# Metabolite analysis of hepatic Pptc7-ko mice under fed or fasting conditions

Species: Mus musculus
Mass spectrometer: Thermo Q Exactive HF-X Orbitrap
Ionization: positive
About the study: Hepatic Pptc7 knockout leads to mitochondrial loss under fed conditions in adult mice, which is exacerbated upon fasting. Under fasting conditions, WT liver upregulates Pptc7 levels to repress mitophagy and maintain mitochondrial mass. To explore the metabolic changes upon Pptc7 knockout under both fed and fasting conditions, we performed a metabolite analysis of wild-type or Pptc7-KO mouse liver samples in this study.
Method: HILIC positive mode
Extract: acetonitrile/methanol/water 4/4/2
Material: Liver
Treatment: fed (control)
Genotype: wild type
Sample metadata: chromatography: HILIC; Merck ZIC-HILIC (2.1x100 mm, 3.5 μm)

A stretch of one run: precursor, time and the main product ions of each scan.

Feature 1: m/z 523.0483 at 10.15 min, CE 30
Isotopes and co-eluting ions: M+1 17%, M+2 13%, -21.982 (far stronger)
148.0040 100
273.0187 6
189.0304 1

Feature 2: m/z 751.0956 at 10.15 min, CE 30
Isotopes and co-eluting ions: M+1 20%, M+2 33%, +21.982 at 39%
251.0368 100
126.0222 41
376.0515 3

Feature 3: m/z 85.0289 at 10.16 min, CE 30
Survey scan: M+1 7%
85.0291 100
57.0343 13

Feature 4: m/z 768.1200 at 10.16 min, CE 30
126.0222 100
251.0367 42
376.0506 22
501.0665 13
360.3485 13
84.0721 11
673.7338 11
178.9447 11
708.0280 10
647.1503 10
740.0645 10
55.9801 10
489.4919 10
190.7897 9
300.0928 9

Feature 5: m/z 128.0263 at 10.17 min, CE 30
110.0076 100
128.0259 25
108.0118 5
110.9916 3
82.0658 2

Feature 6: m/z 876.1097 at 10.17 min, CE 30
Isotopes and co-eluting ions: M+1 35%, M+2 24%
251.0367 100
126.0221 17
376.0515 11
501.0660 2

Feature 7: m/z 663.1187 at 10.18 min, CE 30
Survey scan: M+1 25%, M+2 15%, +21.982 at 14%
496.2694 100
495.2660 40
440.2067 38
288.0748 28
439.2034 25
289.0782 21
126.0222 17
552.3318 15
270.0641 7
271.0677 7
383.1411 6
384.1448 5
413.9981 4
551.3274 3
57.0707 3
127.0256 2
252.0536 2
168.0326 2
253.0570 2
306.9942 2
163.9778 1

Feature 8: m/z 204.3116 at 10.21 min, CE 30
85.0291 100
145.0497 22
60.0815 16
144.1020 5
84.9777 1

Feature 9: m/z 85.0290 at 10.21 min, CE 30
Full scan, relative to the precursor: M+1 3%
85.0290 100
57.0342 14

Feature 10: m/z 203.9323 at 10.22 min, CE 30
85.0290 100
145.0496 23
60.0815 17
144.1019 4
84.9773 1
85.0791 1

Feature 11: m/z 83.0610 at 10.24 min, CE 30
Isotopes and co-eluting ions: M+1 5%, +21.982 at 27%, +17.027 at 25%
83.0610 100
56.0502 5

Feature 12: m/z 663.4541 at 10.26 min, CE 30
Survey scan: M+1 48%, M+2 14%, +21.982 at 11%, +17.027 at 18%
495.2664 100
439.2036 44
551.3289 13
383.1408 9
57.0707 3

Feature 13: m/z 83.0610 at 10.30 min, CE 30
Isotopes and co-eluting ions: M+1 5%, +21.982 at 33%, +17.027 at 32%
83.0611 100
56.0502 3

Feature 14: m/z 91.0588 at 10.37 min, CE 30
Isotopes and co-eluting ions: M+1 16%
91.0589 100
73.0404 8
85.8944 5
73.0849 4

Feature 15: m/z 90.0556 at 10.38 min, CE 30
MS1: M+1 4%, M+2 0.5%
90.0556 100
51.7418 5
58.4875 4
73.8774 4
56.3420 4
52.5419 4
61.0101 3

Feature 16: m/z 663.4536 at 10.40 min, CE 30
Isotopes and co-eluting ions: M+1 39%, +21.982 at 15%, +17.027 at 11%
495.2661 100
439.2034 44
551.3287 13
383.1407 8
57.0706 3

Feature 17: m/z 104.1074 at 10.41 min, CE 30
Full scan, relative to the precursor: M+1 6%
104.1075 100
60.0815 35
58.0659 6
86.0607 1
59.0737 1

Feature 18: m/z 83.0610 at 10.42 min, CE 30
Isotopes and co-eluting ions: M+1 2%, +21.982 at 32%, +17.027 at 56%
83.0611 100
56.0503 4
55.0550 1
55.0299 1

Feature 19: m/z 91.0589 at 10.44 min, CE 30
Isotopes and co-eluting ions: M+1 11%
91.0588 100
73.0848 31
65.0393 15

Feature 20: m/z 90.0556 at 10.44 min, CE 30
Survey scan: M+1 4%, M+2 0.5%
90.0555 100
72.0815 37
55.4883 7
53.3079 7
54.8032 6
56.4016 6

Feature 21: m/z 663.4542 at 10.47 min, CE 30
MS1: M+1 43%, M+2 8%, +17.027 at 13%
495.2663 100
439.2035 43
551.3286 13
383.1408 9
57.0706 3

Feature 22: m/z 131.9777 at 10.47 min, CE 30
90.0555 100
87.0558 4
114.0663 3
115.0504 2

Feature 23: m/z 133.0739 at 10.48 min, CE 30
91.0589 100
90.0556 55
133.0740 15
88.0592 4
115.0699 4
116.0537 3
87.0559 2
65.9853 1

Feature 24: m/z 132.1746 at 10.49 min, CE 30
90.0556 100
87.0559 4
114.0665 2
115.0507 2

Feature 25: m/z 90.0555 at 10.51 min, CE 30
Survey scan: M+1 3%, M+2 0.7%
90.0556 100
72.0815 91
58.0659 15
70.0658 13
68.9841 6

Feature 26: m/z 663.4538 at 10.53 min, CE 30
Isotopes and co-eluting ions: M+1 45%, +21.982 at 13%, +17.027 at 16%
495.2662 100
439.2035 46
551.3287 13
383.1408 9
57.0706 3

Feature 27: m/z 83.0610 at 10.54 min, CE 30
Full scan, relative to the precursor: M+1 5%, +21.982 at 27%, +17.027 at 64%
83.0611 100
56.0502 5
55.0299 1
54.0346 1
55.0550 1

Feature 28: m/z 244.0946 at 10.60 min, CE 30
141.0119 100
185.0619 40
60.0816 37
185.0018 28
58.0659 15
59.0737 13
166.9911 12
141.0481 4
200.0854 3
168.0590 1
200.1219 1
98.0243 1
54.0346 1
126.0189 1

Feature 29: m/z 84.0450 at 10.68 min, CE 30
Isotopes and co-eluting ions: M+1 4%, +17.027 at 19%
84.0451 100
56.0503 46
53.0029 2

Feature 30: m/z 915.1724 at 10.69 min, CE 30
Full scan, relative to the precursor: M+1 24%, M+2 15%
179.0487 100
162.0221 49
308.0913 35
233.0593 33
76.0222 29
130.0501 8
144.0115 6
291.0647 5
245.0592 5
138.0551 4
186.0762 4
215.0486 4
116.0168 4
204.0868 4
84.0450 3
290.0806 3
168.0657 2
170.0271 2
144.0658 2
142.0323 1
97.0290 1

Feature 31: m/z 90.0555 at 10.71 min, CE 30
72.0815 100
90.0555 49
58.0659 26
70.0659 8
73.0893 6
52.0517 5
78.0069 4

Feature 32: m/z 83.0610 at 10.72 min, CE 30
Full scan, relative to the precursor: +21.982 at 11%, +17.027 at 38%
83.0610 100
56.0502 22
66.0346 1
56.8958 1

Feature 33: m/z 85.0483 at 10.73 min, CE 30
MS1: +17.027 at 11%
85.0484 100
57.0536 36
56.0502 11
57.0473 5
54.0063 2
53.0029 1
53.9982 1

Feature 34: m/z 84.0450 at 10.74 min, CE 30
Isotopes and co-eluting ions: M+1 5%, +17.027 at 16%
84.0450 100
56.0502 48
53.0029 1
67.9900 1

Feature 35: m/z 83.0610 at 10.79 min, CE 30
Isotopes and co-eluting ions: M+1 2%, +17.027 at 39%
83.0611 100
56.0503 32
66.0346 2
54.0346 1

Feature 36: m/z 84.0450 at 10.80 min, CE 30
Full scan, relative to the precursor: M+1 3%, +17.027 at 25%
84.0451 100
56.0503 52
53.0030 2
57.0536 1

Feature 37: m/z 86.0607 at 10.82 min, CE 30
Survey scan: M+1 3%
86.0608 100
69.0343 10
71.0737 2
68.0502 2

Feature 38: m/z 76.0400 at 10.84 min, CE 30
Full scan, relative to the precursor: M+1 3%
76.0400 100
58.0659 90
59.0737 67
58.9958 12
56.0503 2
67.2215 1
58.6114 1

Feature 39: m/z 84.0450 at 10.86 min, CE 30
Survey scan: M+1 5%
84.0451 100
56.0503 54
53.0030 1
67.9901 1

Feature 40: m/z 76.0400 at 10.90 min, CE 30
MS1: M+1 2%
58.0659 100
59.0737 84
76.0400 78
58.9958 4
56.0502 3
72.2030 2
61.8518 2
53.8022 2
60.1124 2

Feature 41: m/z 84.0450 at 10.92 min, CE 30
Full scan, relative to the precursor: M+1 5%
84.0451 100
56.0503 51
53.0030 2
67.9899 1
56.0228 1

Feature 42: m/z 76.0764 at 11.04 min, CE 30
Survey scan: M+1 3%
58.0659 100
59.0737 98
76.0764 40

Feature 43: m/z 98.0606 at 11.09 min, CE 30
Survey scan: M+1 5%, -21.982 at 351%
55.0186 100
98.0606 36
70.0659 28
55.0550 5
81.0454 2

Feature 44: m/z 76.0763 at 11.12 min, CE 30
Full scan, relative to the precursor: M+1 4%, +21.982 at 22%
59.0737 100
58.0659 100
76.0764 41

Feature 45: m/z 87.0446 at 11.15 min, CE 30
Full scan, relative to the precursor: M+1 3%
87.0447 100
69.0342 1
70.0658 1

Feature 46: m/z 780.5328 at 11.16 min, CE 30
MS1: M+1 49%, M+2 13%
118.0867 100
87.0447 17
100.0762 12

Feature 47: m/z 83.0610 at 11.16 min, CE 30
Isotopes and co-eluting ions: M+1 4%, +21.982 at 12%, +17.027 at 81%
83.0611 100
56.0503 8
68.0457 2
55.0298 1
54.0346 1

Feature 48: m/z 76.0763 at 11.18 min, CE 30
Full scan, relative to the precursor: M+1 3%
59.0738 100
58.0659 99
76.0764 41

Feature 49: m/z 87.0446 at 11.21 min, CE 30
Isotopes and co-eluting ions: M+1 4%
87.0447 100
69.0342 2
66.8838 1

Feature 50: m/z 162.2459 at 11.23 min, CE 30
103.0394 100
60.0815 67
102.0918 23
85.0290 14

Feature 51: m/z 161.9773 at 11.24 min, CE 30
103.0395 100
60.0815 75
102.0918 23
85.0290 15
